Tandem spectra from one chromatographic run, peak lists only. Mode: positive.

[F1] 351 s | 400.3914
MZ,RA
102.085,999
199.124,54
214.122,42
256.179,59
263.147,43
274.202,46
299.164,157
300.123,166
340.281,87
342.336,85
382.304,136
383.371,67

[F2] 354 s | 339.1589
MZ,RA
81.111,58
85.087,124
109.147,233
121.062,94
143.000,672
149.190,48
151.076,133
167.175,92
196.184,45
197.243,47
199.114,51
209.167,137
219.162,88
229.118,96
232.064,65
237.285,49
247.271,347
250.276,111
251.177,60
263.298,169
265.308,999
283.267,210
293.294,427
296.979,78
303.341,730
304.365,103

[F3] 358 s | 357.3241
MZ,RA
81.072,33
115.043,77
121.151,59
157.093,36
199.165,81
201.081,32
240.188,107
265.281,863
266.278,41
267.267,42
269.321,36
299.304,292
339.300,999
340.298,71

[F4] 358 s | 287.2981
MZ,RA
177.068,9
240.234,17
241.237,132
242.240,220
287.298,999

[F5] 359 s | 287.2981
MZ,RA
240.230,155
241.229,999
242.245,341

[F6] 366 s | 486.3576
MZ,RA
360.219,30
397.992,35
399.202,636
428.275,46
468.518,158
469.360,999

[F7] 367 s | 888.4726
MZ,RA
183.994,71
280.289,72
285.199,75
331.262,49
419.316,86
457.408,69
493.385,999
518.503,62
560.473,67
609.287,107
623.256,91
642.244,95
661.176,42
702.883,84
703.563,371
737.526,66
756.515,50
777.488,605
803.345,120
806.298,102
807.100,86
828.343,141
831.423,44
843.858,77
857.914,54
860.796,51
870.503,498
871.405,47

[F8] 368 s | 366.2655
MZ,RA
119.120,161
149.027,84
173.124,165
181.168,175
205.171,138
223.137,320
226.194,136
231.254,143
247.856,111
258.293,221
268.209,104
273.242,137
277.271,228
279.210,366
285.197,193
290.178,215
292.198,159
295.277,131
296.335,342
298.080,377
305.364,731
307.329,147
320.302,180
321.352,104
324.349,201
330.386,679
348.427,922
349.415,999

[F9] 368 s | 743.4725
MZ,RA
171.201,143
239.128,120
371.104,133
383.221,127
386.385,122
437.259,226
473.209,249
481.295,210
495.438,239
503.038,162
533.412,143
579.610,487
611.248,142
619.513,189
628.214,166
632.201,146
658.259,454
661.173,999
669.489,497
677.078,233
683.274,944
685.345,636
689.722,131
699.324,596
724.768,450
725.496,700
726.474,762
727.795,516

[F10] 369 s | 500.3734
MZ,RA
102.128,999
114.851,60
201.164,60
224.274,93
231.233,54
240.223,64
318.812,64
354.812,63
359.260,165
383.036,79
403.225,59
463.035,54
475.442,69

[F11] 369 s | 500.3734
MZ,RA
357.013,47
358.318,40
359.280,999
399.409,42
442.377,59
464.457,30
465.416,47
481.823,84
482.425,228
483.384,327

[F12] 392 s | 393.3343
MZ,RA
129.148,60
145.121,83
155.050,321
165.062,73
173.168,100
178.223,67
182.938,89
187.206,81
231.229,46
239.230,75
245.139,66
249.096,60
257.168,111
260.329,100
269.245,124
273.193,93
277.216,85
279.297,87
291.700,43
313.296,64
327.398,52
332.373,87
347.416,183
361.441,550
365.353,185
371.431,86
375.366,999
376.460,93

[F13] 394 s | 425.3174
MZ,RA
102.106,170
117.157,999
151.156,100
164.998,51
193.199,73
199.129,85
206.156,52
239.259,75
265.264,103
284.947,76
309.292,118
327.687,77
336.318,99
341.343,52
343.201,127
345.342,215
360.265,63
365.308,137
367.304,501
368.225,59
375.244,52
379.410,59
380.410,279
389.182,83
393.386,51
395.403,79
407.218,828
408.420,260

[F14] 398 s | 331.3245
MZ,RA
268.264,123
269.268,326
270.271,999

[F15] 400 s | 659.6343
MZ,RA
219.161,143
236.186,157
299.333,190
329.280,295
353.264,178
419.298,194
435.299,229
438.264,108
459.523,169
477.228,246
497.197,141
517.048,219
525.351,159
559.266,152
572.720,213
574.372,471
577.370,296
580.231,153
583.539,116
597.243,453
599.771,331
601.317,449
614.606,102
623.424,102
639.646,101
641.515,999
642.666,952
646.604,284

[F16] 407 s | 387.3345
MZ,RA
255.087,66
305.192,48
326.271,31
327.295,147
328.392,88
329.271,999
359.393,39
368.266,46
369.328,136
370.364,42

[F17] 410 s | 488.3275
MZ,RA
190.172,33
377.365,42
401.348,33
428.316,90
430.155,103
458.340,45
470.491,275
471.453,999

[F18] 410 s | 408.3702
MZ,RA
303.274,40
304.194,55
350.379,102
376.313,136
391.372,999

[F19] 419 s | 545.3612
MZ,RA
132.998,87
177.056,131
295.119,95
315.177,90
335.162,143
359.221,67
383.167,74
397.292,70
427.297,75
442.474,84
446.521,75
457.427,78
458.355,150
463.200,128
466.285,68
468.085,446
474.331,151
485.318,564
487.404,923
493.937,115
499.266,101
503.424,112
509.572,99
513.373,134
526.425,148
527.375,999
528.297,280
536.933,66

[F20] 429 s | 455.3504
MZ,RA
133.080,66
138.961,77
221.254,265
237.195,83
239.194,69
269.337,87
275.074,99
295.210,170
315.295,420
317.278,82
323.390,110
341.000,211
354.266,119
356.215,111
359.366,75
367.287,83
373.261,190
387.383,133
389.440,78
394.332,227
395.378,288
412.489,80
413.221,83
436.439,500
437.404,999
438.385,270
443.360,71
446.886,239

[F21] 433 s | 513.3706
MZ,RA
327.298,39
372.758,34
373.751,41
375.224,999
453.736,81
454.777,204
455.422,651
495.481,242
496.340,121

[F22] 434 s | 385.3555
MZ,RA
129.099,36
187.103,46
195.172,35
249.255,32
254.997,47
273.196,38
293.340,45
323.191,163
324.322,63
325.327,33
327.307,999
349.309,83
367.217,582
368.328,58

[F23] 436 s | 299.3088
MZ,RA
268.265,999
282.281,166
299.307,779

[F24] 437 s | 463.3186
MZ,RA
383.315,999
401.311,36

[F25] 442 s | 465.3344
MZ,RA
149.127,142
184.126,374
279.196,381
281.315,126
283.264,475
289.227,182
305.212,153
307.039,201
315.337,274
347.365,137
364.343,119
376.277,139
379.293,161
383.026,308
386.851,330
397.274,218
403.289,265
404.308,117
405.311,588
406.324,286
407.148,258
420.656,158
433.405,176
438.362,204
446.863,227
447.474,999
448.425,673
456.496,125

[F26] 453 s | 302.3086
MZ,RA
240.235,254
241.266,999
257.956,44
267.306,31
284.237,210
285.050,81
295.064,31

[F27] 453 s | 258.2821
MZ,RA
62.071,261
70.070,182
71.021,93
127.019,146
162.078,163
182.143,342
184.082,525
198.001,291
215.259,165
226.201,92
231.228,367
241.133,999

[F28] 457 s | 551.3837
MZ,RA
104.107,41
146.983,990
346.335,518
368.316,52
492.310,999
551.384,219

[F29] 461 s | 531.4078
MZ,RA
104.107,49
184.074,999
185.078,360
186.079,236

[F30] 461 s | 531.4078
MZ,RA
184.011,999
185.029,357
186.016,127
512.385,675
513.385,401

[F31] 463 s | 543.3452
MZ,RA
215.129,999
216.132,146
283.265,960
284.268,229

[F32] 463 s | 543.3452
MZ,RA
215.122,688
216.171,92
283.294,999
284.281,224

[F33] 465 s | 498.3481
MZ,RA
104.073,106
105.124,50
184.032,327
184.990,128
186.113,81
478.406,46
479.364,536
480.348,999

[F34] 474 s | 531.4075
MZ,RA
104.107,455
105.111,116
184.074,999
185.078,283
186.079,61
512.394,104
531.408,69

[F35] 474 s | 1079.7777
MZ,RA
104.108,628
146.983,33
492.310,999
551.384,436

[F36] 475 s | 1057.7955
MZ,RA
104.108,531
184.075,718
511.392,140
529.403,999
530.406,34

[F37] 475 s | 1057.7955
MZ,RA
511.433,208
528.749,104
529.660,999
543.433,80
632.483,279

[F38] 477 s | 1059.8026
MZ,RA
104.108,749
105.111,119
184.074,999
185.078,181
186.079,56
492.312,37
511.391,60
512.395,124
513.396,65
529.402,456
530.406,667
531.408,434

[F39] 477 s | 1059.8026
MZ,RA
511.386,120
512.409,151
513.440,81
529.428,759
530.404,999
531.398,442
543.428,46
544.431,68
545.462,32
551.463,35
632.456,175
633.514,257
634.498,136

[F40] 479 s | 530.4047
MZ,RA
184.094,192
511.733,999
512.490,187

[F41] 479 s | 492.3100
MZ,RA
146.983,220
346.335,127
368.317,8
448.283,25
492.310,999

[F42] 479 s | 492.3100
MZ,RA
146.922,916
184.104,49
345.340,69
346.335,999
367.269,58
368.295,275
431.338,91
432.249,32
434.401,39
448.288,447
473.303,35
474.418,99
475.418,41

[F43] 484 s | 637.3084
MZ,RA
525.261,108
581.264,999
581.891,992

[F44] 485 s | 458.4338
MZ,RA
102.098,102
315.249,34
440.755,132
441.367,999

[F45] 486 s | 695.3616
MZ,RA
184.138,999
308.250,133
377.411,131
393.376,155
447.502,122
463.446,123
475.475,258
489.359,145
506.434,256
509.548,262
520.431,146
527.364,190
531.411,166
551.796,136
571.617,289
592.449,217
613.353,171
624.594,210
635.561,585
636.592,160
637.307,144
647.558,151
651.492,266
659.598,392
662.491,426
676.526,298
677.610,780
678.332,244

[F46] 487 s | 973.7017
MZ,RA
346.367,164
469.353,210
486.541,77
487.428,999
912.595,45

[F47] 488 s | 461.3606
MZ,RA
169.139,95
177.096,59
193.213,73
200.255,55
223.151,99
238.267,68
241.149,303
269.191,48
285.260,116
302.889,87
306.232,52
307.340,53
327.372,141
337.414,58
347.381,54
349.156,125
357.366,77
375.438,61
379.441,53
387.264,80
392.894,62
397.335,523
403.184,118
417.513,103
426.306,95
442.454,324
443.325,999
444.444,351

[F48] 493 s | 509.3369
MZ,RA
447.281,44
448.299,915
465.428,51
466.307,999
491.334,137

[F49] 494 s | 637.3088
MZ,RA
184.075,33
337.026,60
393.088,136
469.119,39
525.182,348
581.246,999
637.307,171

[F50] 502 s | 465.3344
MZ,RA
165.936,44
221.078,125
237.266,158
245.289,42
261.322,72
263.253,59
265.264,187
271.258,242
279.240,34
283.251,135
304.338,90
309.273,75
323.105,107
338.655,41
343.144,87
345.368,99
369.391,65
383.297,333
397.104,38
404.806,62
405.439,154
407.235,126
421.389,214
424.284,38
429.206,96
437.470,119
447.491,999
448.344,127

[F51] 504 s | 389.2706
MZ,RA
149.002,449
166.982,490
259.208,53
277.263,31
279.124,999

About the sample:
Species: Homo sapiens
Mass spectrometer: LTQ Orbitrap Velos
This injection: treatment: viral protein NSP7 plasmid; time: 48 h; material: cells; strain: HEK293T
Data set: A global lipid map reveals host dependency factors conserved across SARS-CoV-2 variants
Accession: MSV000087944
